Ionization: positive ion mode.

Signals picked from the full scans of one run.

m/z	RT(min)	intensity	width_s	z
303.234	7.21	1.3e5	3	1
504.280	7.22	1.4e5	4	1
461.234	7.22	7.4e4	4	1
312.327	7.22	3.9e4	4	1
466.334	7.23	4.4e6	5	-
467.331	7.23	2.2e6	4	-
488.312	7.23	1.1e6	4	1
466.549	7.23	5.6e5	3	1
468.341	7.23	5.2e5	3	1
466.721	7.23	1.9e5	4	1
252.643	7.23	1.7e5	4	2
294.315	7.23	1.4e5	3	1
485.305	7.23	1.3e5	3	2
466.831	7.23	1.3e5	4	-
467.831	7.23	7.2e4	3	-
445.269	7.23	5.0e4	4	1
969.594	7.23	4.7e4	3	1
488.538	7.23	3.8e4	3	-
448.318	7.23	3.7e4	3	-
522.247	7.23	3.6e4	5	1
466.942	7.23	3.1e4	3	-
931.647	7.24	4.2e4	3	1
508.375	7.24	3.8e5	3	1
510.391	7.25	2.8e5	3	1
530.359	7.25	6.3e4	3	1
532.378	7.26	1.0e5	4	1
456.404	7.27	3.6e5	2	1
482.420	7.29	1.2e5	3	1
576.409	7.30	5.0e4	73	1
492.345	7.31	7.0e5	3	1
492.572	7.31	3.3e4	3	-
514.328	7.32	6.3e4	4	1
493.346	7.42	3.3e4	2	1
329.250	7.46	1.0e6	3	1
367.194	7.46	2.1e5	3	1
373.210	7.46	9.1e4	3	1
385.167	7.46	8.9e4	3	1
351.218	7.46	3.1e4	3	1
518.359	7.47	7.6e4	3	1
311.237	7.47	7.2e4	3	1
480.346	7.48	3.6e4	4	1
84.961	7.51	5.6e5	1	-
214.090	7.51	3.7e4	65	-
237.222	7.54	5.3e4	3	1
742.497	7.55	4.8e5	2	1
714.469	7.56	8.5e5	3	1
473.193	7.56	5.8e5	3	1
714.737	7.56	3.4e4	2	1
307.131	7.56	1.9e5	3	1
455.180	7.56	3.7e4	3	1
735.398	7.57	8.4e5	3	1
719.696	7.57	3.0e5	3	1
719.805	7.57	1.2e5	3	-
719.910	7.57	1.1e5	3	1
720.042	7.57	7.4e4	3	1
719.426	7.57	4.2e6	4	1
741.403	7.57	7.3e4	3	-
717.409	7.58	7.7e5	2	1
484.436	7.58	4.0e4	2	1
341.306	7.58	3.7e4	12	1
259.170	7.58	3.4e4	2	1
305.249	7.59	3.1e6	3	1
725.554	7.59	3.3e5	3	1
703.572	7.59	3.3e5	5	1
287.239	7.59	3.1e5	3	1
828.550	7.59	2.0e5	3	1
778.534	7.59	2.0e5	3	1
343.196	7.59	1.7e5	4	1
361.169	7.59	1.4e5	4	1
269.227	7.59	1.1e5	3	-
752.520	7.59	6.8e4	3	-
305.563	7.59	6.4e4	3	1
754.532	7.59	6.1e4	3	-
221.154	7.59	5.1e4	3	1
733.380	7.59	4.5e4	3	1
623.315	7.59	4.0e4	15	1
768.575	7.59	3.2e4	3	-
760.584	7.59	5.7e5	45	1
786.599	7.59	2.0e5	38	1
756.551	7.59	1.6e5	10	1
758.567	7.59	1.0e5	38	-
349.211	7.59	7.8e4	4	1
732.552	7.59	3.9e4	37	-
407.256	7.59	3.8e4	8	1
583.323	7.59	3.8e4	11	1
782.851	7.59	3.5e4	3	-
447.248	7.59	3.1e4	11	1
480.346	7.60	7.9e4	3	1
730.537	7.60	4.1e4	10	1
368.426	7.65	7.1e4	3	1
331.265	7.66	2.8e5	2	1
725.554	7.69	4.3e5	3	1
263.237	7.69	3.8e5	3	1
809.587	7.69	3.1e5	37	1
828.550	7.69	2.5e5	3	1
778.534	7.69	2.3e5	3	1
780.549	7.69	2.1e5	3	1
337.169	7.69	1.5e5	4	1
245.227	7.69	9.7e4	3	1
752.521	7.69	7.6e4	3	1
